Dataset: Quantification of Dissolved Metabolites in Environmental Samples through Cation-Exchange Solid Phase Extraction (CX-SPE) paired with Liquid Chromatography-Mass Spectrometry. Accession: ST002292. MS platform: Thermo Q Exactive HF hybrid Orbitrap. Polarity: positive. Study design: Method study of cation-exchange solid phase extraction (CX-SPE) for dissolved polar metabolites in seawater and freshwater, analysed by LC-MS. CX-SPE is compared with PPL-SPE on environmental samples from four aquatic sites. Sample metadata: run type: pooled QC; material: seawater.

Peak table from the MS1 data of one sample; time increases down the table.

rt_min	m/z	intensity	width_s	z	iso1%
9.01	205.948	1.6e4	6	-	-
9.03	315.158	2.5e4	41	-	-
9.04	385.198	5.3e4	171	-	-
9.04	275.278	2.3e4	35	-	-
9.04	453.013	1.8e4	5	-	-
9.04	226.211	1.5e4	10	-	-
9.06	405.200	1.0e5	49	-	-
9.06	224.100	2.1e4	27	-	-
9.06	107.071	2.1e4	17	-	-
9.06	121.076	1.7e4	14	-	-
9.06	101.116	1.7e4	11	-	-
9.06	180.109	1.5e4	10	-	-
9.07	252.026	2.3e4	42	-	-
9.07	137.108	2.0e4	23	-	-
9.07	153.077	1.9e4	30	-	-
9.07	416.374	1.9e4	21	-	-
9.07	218.936	1.8e4	5	-	-
9.07	204.088	1.7e4	10	-	-
9.09	136.076	7.6e4	14	-	-
9.09	123.044	2.7e4	13	-	-
9.09	140.035	2.1e4	14	-	-
9.09	229.199	2.0e4	26	-	-
9.09	84.045	1.8e4	45	-	-
9.09	452.322	1.7e4	16	-	-
9.09	224.093	1.5e4	6	-	-
9.10	106.053	5.1e4	9	-	-
9.10	210.113	2.5e4	65	-	-
9.10	361.603	2.4e4	9	-	-
9.10	153.066	2.2e4	9	-	-
9.10	150.113	1.8e4	8	-	-
9.12	165.055	4.3e4	9	-	-
9.12	119.050	2.2e4	10	-	-
9.12	369.102	2.0e4	6	-	-
9.12	154.134	1.9e4	18	-	-
9.12	154.087	1.7e4	12	-	-
9.13	474.647	3.2e4	59	-	-
9.13	97.065	2.1e4	19	-	-
9.13	397.399	2.0e4	7	-	-
9.13	61.042	1.7e4	8	-	-
9.15	445.667	7.1e4	42	-	-
9.15	551.211	2.8e4	13	2	64
9.15	211.933	2.6e4	18	-	-
9.15	188.129	2.3e4	13	-	-
9.15	498.148	2.1e4	11	-	-
9.15	183.085	2.0e4	9	-	-
9.15	658.252	1.8e4	8	-	-
9.15	168.946	1.6e4	9	-	-
9.15	243.134	1.6e4	8	-	-
9.17	155.082	4.5e4	14	-	-
9.17	230.150	1.7e4	10	-	-
9.17	244.119	1.6e4	5	-	-
9.17	167.093	1.5e4	8	-	-
9.18	379.592	2.7e4	10	-	-
9.18	176.140	2.4e4	41	-	-
9.18	103.956	1.9e4	9	-	-
9.18	291.069	1.8e4	13	-	-
9.18	326.161	1.5e4	8	-	-
9.18	100.040	1.4e4	6	-	-
9.20	133.064	3.0e4	11	-	-
9.20	160.108	1.7e4	8	-	-
9.20	98.985	1.6e4	5	-	-
9.21	314.018	3.4e4	34	-	-
9.21	156.102	1.8e4	11	-	-
9.21	515.414	1.7e4	8	-	-
9.21	211.868	1.7e4	24	-	-
9.23	352.048	3.0e4	50	-	-
9.23	156.991	3.0e4	31	-	-
9.23	466.992	2.1e4	8	-	-
9.23	281.150	2.0e4	11	-	-
9.24	429.700	2.0e4	12	-	-
9.24	149.060	1.4e4	12	-	-
9.26	211.106	9.0e4	14	-	-
9.26	412.390	8.5e4	4	-	-
9.26	106.053	5.0e4	5	-	-
9.26	401.248	2.8e4	7	-	-
9.26	608.668	2.7e4	4	-	-
9.26	318.171	2.6e4	48	-	-
9.26	464.994	2.3e4	11	-	-
9.26	354.994	2.3e4	31	-	-
9.26	393.291	2.2e4	15	-	-
9.26	161.092	2.1e4	31	-	-
9.26	220.134	1.6e4	16	-	-
9.28	112.040	1.1e5	9	-	-
9.28	96.056	6.7e4	15	-	-
9.28	475.144	4.8e4	81	-	-
9.28	137.071	2.0e4	16	-	-
9.28	505.222	1.8e4	14	-	-
9.28	714.211	1.8e4	13	-	-
9.28	164.107	1.7e4	22	-	-
9.28	103.095	1.7e4	14	-	-
9.28	105.034	1.6e4	7	-	-
9.29	84.081	1.0e5	9	-	-
9.29	505.121	7.9e4	25	-	-
9.29	112.062	6.2e4	18	-	-
9.29	211.932	2.8e4	22	-	-
9.29	289.176	2.8e4	28	-	-
9.29	247.177	2.4e4	11	-	-
9.29	144.081	2.3e4	16	-	-
9.29	341.104	2.2e4	23	-	-
9.29	73.085	1.8e4	10	-	-
9.29	114.067	1.7e4	20	-	-
9.31	126.092	5.0e4	14	-	-
9.31	308.010	3.1e4	24	-	-
9.31	212.256	2.4e4	6	-	-
9.31	227.273	2.1e4	7	-	-
9.31	140.107	2.0e4	14	-	-
9.31	126.055	1.7e4	12	-	-
9.32	397.581	5.4e4	18	-	-
9.32	532.104	3.0e4	16	-	-
9.32	88.022	2.4e4	23	-	-
9.32	106.066	2.1e4	7	-	-
9.32	108.045	2.0e4	31	-	-
9.32	226.108	2.0e4	19	-	-
9.32	93.035	1.7e4	14	-	-
9.34	327.159	3.7e4	8	-	-
9.34	369.600	3.7e4	17	-	-
9.34	146.082	3.3e4	16	-	-
9.34	216.096	3.1e4	81	-	-
9.34	210.059	2.9e4	53	-	-
9.34	407.051	2.1e4	33	-	-
9.34	76.104	2.0e4	5	-	-
9.34	140.057	1.7e4	34	-	-
9.35	561.083	8.2e4	19	-	-
9.35	619.042	3.8e4	17	-	-
9.35	152.071	2.5e4	26	-	-
9.35	429.280	2.5e4	19	-	-
9.35	135.044	2.4e4	47	-	-
9.35	97.051	2.1e4	9	-	-
9.35	127.051	1.9e4	36	-	-
9.35	128.071	1.8e4	13	-	-
9.35	224.092	1.8e4	18	-	-
9.35	89.035	1.7e4	12	-	-
9.35	198.149	1.5e4	8	-	-
9.37	351.992	1.0e5	16	-	-
9.37	77.110	6.8e4	11	-	-
9.37	621.039	4.7e4	17	-	-
9.37	121.102	4.1e4	9	-	-
9.37	533.103	3.5e4	21	-	-
9.37	503.626	3.4e4	15	-	-
9.37	133.064	3.0e4	12	-	-
9.37	96.922	2.8e4	16	-	-
9.37	678.998	2.8e4	18	-	-
9.37	467.909	2.7e4	14	-	-
9.37	98.985	2.3e4	72	-	-
9.37	623.036	1.9e4	10	-	-
9.37	226.054	1.9e4	16	-	-
9.37	124.112	1.8e4	7	-	-
9.37	212.324	1.8e4	12	-	-
9.37	170.093	1.8e4	11	-	-
9.37	227.175	1.7e4	15	-	-
9.38	409.951	7.7e4	13	-	-
9.38	407.954	7.2e4	15	-	-
9.38	368.601	6.7e4	22	2	40
9.38	398.579	6.4e4	17	-	-
9.38	563.080	6.3e4	19	-	-
9.38	188.035	5.2e4	9	-	-
9.38	426.560	5.0e4	13	-	-
9.38	427.558	4.8e4	17	-	-
9.38	532.722	3.6e4	12	-	-
9.38	293.040	3.6e4	16	-	-
9.38	191.054	3.1e4	22	-	-
9.38	456.538	2.8e4	17	-	-
9.38	313.144	2.8e4	156	-	-
9.38	485.517	2.8e4	12	-	-
9.38	152.046	2.7e4	16	-	-
9.38	334.203	2.3e4	6	-	-
9.38	158.118	2.3e4	51	-	-
9.38	336.148	2.0e4	6	-	-
9.38	292.015	2.0e4	31	-	-
9.38	284.197	2.0e4	15	-	-
9.38	188.129	1.8e4	16	-	-
9.40	82.946	1.1e5	15	-	-
9.40	149.027	5.4e4	10	-	-
9.40	134.082	3.7e4	12	-	-
9.40	118.111	2.4e4	11	-	-
9.40	156.991	2.1e4	7	-	-
9.40	677.000	2.0e4	6	-	-
9.40	138.907	1.9e4	12	-	-
9.40	160.108	1.8e4	8	-	-
9.40	100.040	1.7e4	7	-	-
9.40	204.088	1.6e4	18	-	-
9.42	227.278	2.4e4	54	-	-
9.42	323.175	2.3e4	7	-	-
9.42	515.495	1.7e4	8	-	-
9.43	169.097	2.6e4	67	-	-
9.43	244.119	2.4e4	38	-	-
9.43	259.149	2.2e4	8	-	-
9.43	196.866	1.8e4	9	-	-
9.45	273.148	3.8e4	19	-	-
9.45	525.869	3.2e4	9	-	-
9.45	133.064	2.9e4	32	-	-
9.45	157.170	2.8e4	68	-	-
9.45	411.947	2.6e4	10	-	-
9.45	107.071	2.4e4	178	-	-
9.45	209.013	2.4e4	10	-	-
9.45	202.108	2.3e4	20	-	-
9.45	154.087	2.3e4	13	-	-
9.45	565.077	1.9e4	9	-	-
9.45	202.180	1.8e4	6	-	-
9.45	533.223	1.8e4	16	-	-
9.45	591.062	1.6e4	6	-	-
9.45	241.083	1.6e4	25	-	-
9.45	281.150	1.5e4	6	-	-
9.45	148.112	1.4e4	14	-	-
9.45	153.077	1.4e4	5	-	-
9.46	154.094	4.0e4	14	-	-
9.46	562.083	3.8e4	8	-	-
9.46	158.082	2.3e4	115	-	-
9.46	465.913	2.2e4	13	-	-
9.46	162.103	1.8e4	21	-	-
9.46	331.202	1.6e4	8	-	-
9.48	457.113	3.8e4	12	-	-
9.48	251.992	3.0e4	53	-	-
9.48	118.069	2.3e4	18	-	-
9.48	416.374	2.1e4	4	-	-
9.51	393.292	2.0e4	161	-	-
9.51	108.056	1.6e4	15	-	-
9.51	194.998	1.4e4	8	-	-
9.53	76.076	2.1e4	14	-	-
9.53	110.080	2.0e4	9	-	-
9.53	84.045	2.0e4	10	-	-
9.54	306.081	7.4e4	9	-	-
9.54	242.223	2.9e4	36	-	-
9.54	533.444	2.5e4	19	-	-
9.54	113.060	2.4e4	134	-	-
9.54	182.166	1.9e4	12	-	-
9.56	420.121	2.7e4	19	-	-
9.56	496.222	2.4e4	35	-	-
9.56	136.076	2.2e4	9	-	-
9.56	158.097	1.7e4	9	-	-
9.57	284.161	3.5e4	111	-	-
9.57	209.154	2.8e4	139	-	-
9.57	462.144	2.6e4	35	-	-
9.57	251.223	2.3e4	21	-	-
9.57	114.067	1.8e4	6	-	-
9.57	137.071	1.8e4	8	-	-
9.59	105.045	8.4e4	13	-	-
9.59	89.108	3.4e4	54	-	-
9.59	579.689	3.1e4	19	1	60
9.59	291.069	1.8e4	15	-	-
9.60	104.108	6.5e4	28	-	-
9.60	550.710	4.1e4	36	-	-
9.60	131.163	2.1e4	54	-	-
9.60	224.100	2.0e4	27	-	-
9.60	219.048	1.8e4	7	-	-
9.62	340.620	3.0e4	29	-	-
9.62	515.988	2.6e4	10	-	-
9.62	244.080	2.4e4	7	-	-
9.62	346.010	1.9e4	10	-	-
9.62	411.261	1.9e4	11	-	-
9.62	128.071	1.8e4	9	-	-
9.62	180.114	1.5e4	7	-	-
9.65	656.254	8.5e4	29	-	-
9.65	142.123	2.4e4	31	-	-
9.65	137.108	2.0e4	16	-	-
9.65	160.108	1.8e4	33	-	-
9.65	131.118	1.7e4	8	-	-
9.65	202.180	1.6e4	20	-	-
9.65	230.150	1.5e4	16	-	-
9.67	86.097	8.6e4	32	-	-
9.67	336.327	2.2e4	31	-	-
9.67	220.134	1.8e4	16	-	-
9.67	175.108	1.8e4	7	-	-
9.67	554.734	1.7e4	6	-	-
9.67	233.916	1.5e4	7	-	-
9.68	105.045	7.6e4	7	-	-
9.68	181.098	2.8e4	37	-	-
9.68	229.200	2.0e4	29	-	-
9.68	61.042	1.5e4	8	-	-
9.70	166.975	1.1e5	292	-	-
9.70	448.165	3.3e4	32	-	-
9.70	115.051	3.0e4	51	-	-
9.70	657.257	2.8e4	21	-	-
9.70	355.935	2.7e4	14	-	-
9.70	350.613	2.5e4	7	-	-
9.70	416.374	2.4e4	14	-	-
9.70	174.113	2.1e4	106	-	-
9.70	434.039	2.0e4	8	-	-
9.71	539.228	7.5e4	110	-	-
9.71	445.667	7.2e4	12	-	-
9.71	340.123	6.0e4	22	-	-
9.71	469.706	4.0e4	18	-	-
9.71	358.163	3.8e4	59	-	-
9.71	406.204	3.2e4	46	-	-
9.71	186.222	2.5e4	19	-	-
9.71	315.302	1.8e4	19	-	-
9.71	156.102	1.7e4	11	-	-
9.73	596.218	3.2e4	23	-	-
9.73	361.604	2.6e4	31	-	-
9.73	464.994	2.2e4	100	-	-
9.73	536.166	1.9e4	9	-	-
9.73	421.174	1.8e4	8	-	-
9.73	335.159	1.5e4	6	-	-
9.74	458.026	3.5e4	86	-	-
9.74	456.157	2.4e4	31	-	-
9.74	137.071	1.9e4	10	-	-
9.74	315.158	1.6e4	7	-	-
9.76	144.079	1.1e5	11	-	-
9.76	521.218	3.5e4	75	-	-
9.76	403.595	2.8e4	12	-	-
9.76	123.081	2.5e4	185	-	-
9.76	244.080	2.4e4	10	-	-
9.76	429.700	2.4e4	21	-	-
9.76	250.942	2.0e4	7	-	-
9.76	354.994	2.0e4	150	-	-
9.76	216.124	1.6e4	12	-	-
9.78	236.082	5.4e4	62	-	-
9.78	189.020	3.0e4	28	-	-
9.78	474.647	2.7e4	15	-	-
9.78	103.956	2.2e4	162	-	-
9.78	498.148	2.1e4	11	-	-
9.78	216.067	2.0e4	29	-	-
9.78	150.092	2.0e4	18	-	-
9.78	489.130	1.7e4	8	-	-
9.79	467.148	8.9e4	44	-	-
9.79	451.116	4.5e4	10	-	-
9.79	68.050	3.1e4	20	-	-
9.79	397.975	2.4e4	54	-	-
9.79	452.323	2.4e4	23	-	-
9.79	485.136	2.3e4	19	-	-
9.79	275.104	2.2e4	21	-	-
9.79	109.102	2.0e4	58	-	-
9.79	515.415	2.0e4	6	-	-
9.79	93.035	1.9e4	30	-	-
9.79	149.014	1.8e4	26	-	-
9.79	218.139	1.7e4	17	-	-
9.79	714.213	1.5e4	8	-	-
9.81	232.062	3.9e4	58	-	-
9.81	369.102	2.6e4	7	-	-
9.81	289.176	2.1e4	14	-	-
9.81	533.444	2.1e4	10	-	-
9.81	140.107	1.9e4	59	-	-
9.82	187.144	3.4e4	40	-	-
9.82	379.592	2.7e4	20	-	-
9.82	230.151	2.6e4	7	-	-
9.82	121.076	2.4e4	23	-	-
9.82	551.212	2.0e4	7	-	-
9.82	217.108	2.0e4	11	-	-
9.82	158.166	1.6e4	8	-	-
9.82	207.124	1.6e4	8	-	-
9.84	429.199	5.3e4	23	-	-
9.84	288.290	2.6e4	105	-	-
9.84	540.232	2.3e4	29	-	-
9.84	129.139	1.9e4	27	-	-
9.84	403.235	1.7e4	11	-	-
9.85	463.137	2.2e4	26	-	-
9.85	275.278	1.9e4	38	-	-
9.85	421.583	1.9e4	10	-	-
9.85	227.139	1.9e4	14	-	-
9.85	140.057	1.8e4	19	-	-
9.85	168.077	1.8e4	7	-	-
9.85	226.054	1.6e4	7	-	-
9.85	161.096	1.5e4	8	-	-
9.87	167.093	2.6e4	19	-	-
9.87	176.092	2.2e4	38	-	-
9.87	554.734	2.0e4	9	-	-
9.87	175.108	1.8e4	15	-	-
9.87	184.108	1.7e4	16	-	-
9.88	256.059	8.9e4	129	-	-
9.88	413.989	7.7e4	58	-	-
9.88	353.937	4.9e4	99	-	-
9.88	352.048	3.7e4	39	-	-
9.88	579.689	3.1e4	5	-	-
9.88	118.069	2.4e4	104	-	-
9.88	122.060	2.4e4	73	-	-
9.88	96.058	1.9e4	37	-	-
9.88	371.093	1.8e4	14	-	-
9.88	293.039	1.7e4	10	-	-
9.88	185.129	1.5e4	9	-	-
9.88	174.113	1.5e4	8	-	-
9.88	103.095	1.4e4	38	-	-
9.90	180.102	2.1e4	115	-	-
9.90	355.935	1.9e4	37	-	-
9.92	658.248	3.7e4	20	-	-
9.92	272.153	2.1e4	15	-	-
9.92	587.250	2.0e4	14	-	-
9.92	151.062	2.0e4	9	-	-
9.92	239.150	1.9e4	55	-	-
9.92	101.116	1.8e4	106	-	-
9.92	315.301	1.6e4	12	-	-
9.92	421.174	1.5e4	8	-	-
9.93	350.613	2.6e4	38	-	-
9.93	430.024	2.2e4	26	-	-
9.93	175.098	2.2e4	19	-	-
9.93	189.114	2.0e4	115	-	-
9.93	153.077	1.9e4	18	-	-
9.93	153.103	1.6e4	7	-	-
9.95	89.035	8.1e4	10	-	-
9.95	107.050	3.5e4	62	-	-
9.95	204.088	2.4e4	25	-	-
9.95	452.323	2.4e4	82	-	-
9.95	237.077	2.3e4	81	-	-
9.95	136.076	1.9e4	11	-	-
9.95	154.050	1.8e4	10	-	-
9.95	182.129	1.7e4	16	-	-
9.95	176.140	1.7e4	108	-	-
9.95	525.107	1.5e4	10	-	-
9.95	235.913	1.5e4	8	-	-
9.95	244.134	1.4e4	15	-	-
9.96	105.045	8.9e4	15	-	-
